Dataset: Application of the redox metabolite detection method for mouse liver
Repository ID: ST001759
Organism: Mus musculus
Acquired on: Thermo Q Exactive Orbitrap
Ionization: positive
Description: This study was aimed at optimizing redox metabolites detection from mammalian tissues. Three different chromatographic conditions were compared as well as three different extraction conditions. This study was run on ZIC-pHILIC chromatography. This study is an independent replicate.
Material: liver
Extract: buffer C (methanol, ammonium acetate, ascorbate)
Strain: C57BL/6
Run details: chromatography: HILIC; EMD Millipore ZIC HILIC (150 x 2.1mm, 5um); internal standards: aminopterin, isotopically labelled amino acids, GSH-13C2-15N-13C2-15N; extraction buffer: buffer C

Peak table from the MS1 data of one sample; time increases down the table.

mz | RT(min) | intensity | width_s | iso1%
141.066 | 15.09 | 3.0e4 | 54 | -
357.283 | 15.09 | 2.9e4 | 53 | -
280.105 | 15.09 | 2.6e4 | 33 | -
142.086 | 15.09 | 2.4e4 | 24 | -
170.118 | 15.12 | 2.4e4 | 35 | -
139.018 | 15.14 | 1.5e5 | 45 | -
611.183 | 15.14 | 3.2e4 | 80 | -
188.129 | 15.14 | 2.5e4 | 53 | -
252.163 | 15.17 | 4.8e4 | 17 | -
116.053 | 15.17 | 3.4e4 | 54 | -
465.376 | 15.17 | 2.8e4 | 26 | -
225.196 | 15.17 | 2.5e4 | 75 | -
146.081 | 15.19 | 2.9e4 | 41 | -
104.107 | 15.22 | 1.1e5 | 42 | -
203.053 | 15.22 | 7.2e4 | 56 | -
248.149 | 15.22 | 3.3e4 | 18 | -
205.126 | 15.22 | 2.6e4 | 24 | -
327.078 | 15.22 | 2.6e4 | 29 | -
237.169 | 15.22 | 2.5e4 | 9 | -
244.190 | 15.22 | 2.5e4 | 26 | -
202.069 | 15.24 | 1.1e5 | 27 | -
482.405 | 15.24 | 3.3e4 | 95 | -
755.898 | 15.27 | 2.7e4 | 14 | -
189.135 | 15.29 | 1.2e5 | 24 | -
173.165 | 15.29 | 3.3e4 | 54 | -
214.180 | 15.29 | 2.8e4 | 175 | -
399.144 | 15.29 | 2.4e4 | 6 | -
488.301 | 15.39 | 2.4e4 | 12 | -
84.044 | 15.42 | 2.6e4 | 35 | -
194.175 | 15.42 | 2.5e4 | 29 | -
75.094 | 15.44 | 3.1e4 | 17 | -
163.080 | 15.44 | 2.8e4 | 36 | -
168.138 | 15.47 | 2.7e4 | 26 | -
195.974 | 15.47 | 2.4e4 | 71 | -
218.895 | 15.49 | 3.1e4 | 148 | -
180.159 | 15.49 | 2.7e4 | 30 | -
468.389 | 15.49 | 2.6e4 | 21 | -
445.120 | 15.49 | 2.4e4 | 20 | -
197.009 | 15.54 | 3.0e4 | 161 | -
183.102 | 15.54 | 2.7e4 | 57 | -
160.181 | 15.54 | 2.7e4 | 77 | -
378.901 | 15.57 | 2.4e4 | 15 | -
274.910 | 15.62 | 4.3e4 | 83 | -
342.139 | 15.64 | 1.4e5 | 6 | -
142.086 | 15.64 | 2.4e4 | 36 | -
322.295 | 15.67 | 2.8e4 | 24 | -
100.024 | 15.67 | 2.6e4 | 69 | -
311.945 | 15.69 | 2.8e4 | 23 | -
464.144 | 15.69 | 2.7e4 | 44 | -
127.112 | 15.69 | 2.5e4 | 26 | -
157.086 | 15.72 | 2.7e4 | 42 | -
394.352 | 15.72 | 2.4e4 | 14 | -
204.087 | 15.75 | 2.4e4 | 59 | -
280.105 | 15.75 | 2.4e4 | 72 | -
332.005 | 15.77 | 2.7e4 | 23 | -
223.097 | 15.77 | 2.6e4 | 14 | -
96.044 | 15.77 | 2.5e4 | 134 | -
220.925 | 15.77 | 2.4e4 | 18 | -
75.094 | 15.80 | 2.5e4 | 11 | -
229.235 | 15.82 | 3.1e4 | 373 | -
612.181 | 15.85 | 2.7e4 | 21 | -
230.175 | 15.85 | 2.5e4 | 14 | -
180.044 | 15.87 | 3.1e4 | 148 | -
183.102 | 15.87 | 2.8e4 | 45 | -
170.118 | 15.90 | 2.7e4 | 23 | -
125.038 | 15.90 | 2.4e4 | 9 | -
256.263 | 15.92 | 3.0e4 | 166 | -
236.113 | 15.92 | 2.9e4 | 18 | -
170.925 | 15.92 | 2.5e4 | 27 | -
120.972 | 15.95 | 4.1e4 | 300 | -
107.070 | 15.95 | 2.7e4 | 60 | -
163.079 | 16.00 | 2.5e4 | 27 | -
117.102 | 16.00 | 2.4e4 | 41 | -
444.331 | 16.00 | 2.3e4 | 26 | -
111.055 | 16.02 | 2.7e4 | 63 | -
526.431 | 16.10 | 2.9e4 | 169 | -
464.144 | 16.15 | 2.5e4 | 39 | -
190.050 | 16.20 | 3.3e4 | 86 | -
448.290 | 16.20 | 2.9e4 | 158 | -
122.096 | 16.20 | 2.5e4 | 75 | -
708.486 | 16.22 | 2.4e4 | 9 | -
168.138 | 16.30 | 2.5e4 | 29 | -
148.025 | 16.35 | 2.5e4 | 78 | -
137.984 | 16.37 | 5.0e4 | 178 | -
178.131 | 16.37 | 2.8e4 | 91 | -
163.079 | 16.42 | 2.9e4 | 20 | -
147.076 | 16.45 | 3.4e4 | 24 | -
144.102 | 16.45 | 3.3e4 | 21 | -
211.952 | 16.45 | 2.4e4 | 136 | -
139.018 | 16.47 | 1.5e5 | 24 | -
131.086 | 16.47 | 2.8e4 | 57 | -
147.113 | 16.47 | 2.6e4 | 42 | -
685.202 | 16.47 | 2.5e4 | 27 | -
357.283 | 16.50 | 2.6e4 | 65 | -
226.097 | 16.50 | 2.6e4 | 39 | -
188.129 | 16.52 | 2.7e4 | 33 | -
74.099 | 16.55 | 3.7e4 | 9 | -
220.133 | 16.55 | 2.9e4 | 166 | -
201.087 | 16.55 | 2.5e4 | 9 | -
113.107 | 16.57 | 2.9e5 | 86 | -
